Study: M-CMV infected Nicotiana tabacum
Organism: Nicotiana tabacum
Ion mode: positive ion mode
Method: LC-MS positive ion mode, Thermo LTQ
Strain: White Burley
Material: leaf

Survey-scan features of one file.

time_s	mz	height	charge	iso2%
33	503.3	1.4e4	-	-
33	255.1	1.4e4	-	-
33	899.0	1.4e4	-	-
33	849.3	1.3e4	-	-
33	248.0	6.2e4	-	-
33	177.0	4.8e4	-	-
33	143.0	4.8e4	-	-
33	208.5	4.4e4	-	-
33	276.9	3.6e4	-	-
33	709.6	3.4e4	-	-
33	714.6	3.2e4	-	-
33	428.7	2.5e4	-	-
33	706.6	2.5e4	-	-
33	524.9	2.4e4	-	-
33	738.3	2.3e4	-	-
33	600.1	2.2e4	-	-
33	733.6	2.1e4	-	-
33	419.1	2.1e4	-	-
33	908.9	2.1e4	-	-
33	253.9	2.0e4	-	-
33	565.8	1.9e4	-	-
33	422.6	1.9e4	-	-
33	554.1	1.8e4	-	-
33	538.1	1.7e4	-	-
33	658.1	1.7e4	-	-
33	668.1	1.7e4	-	-
33	492.1	1.6e4	-	-
33	695.3	1.6e4	-	-
33	802.9	1.6e4	-	-
33	674.0	1.5e4	-	-
33	653.5	1.5e4	-	-
33	346.0	1.5e4	-	-
33	899.9	1.5e4	-	-
33	382.9	1.4e4	-	-
33	750.9	1.4e4	1	-
33	440.7	1.4e4	-	-
33	952.2	1.4e4	-	-
34	140.9	5.2e4	-	-
34	260.9	5.2e4	-	-
34	160.0	4.5e4	-	-
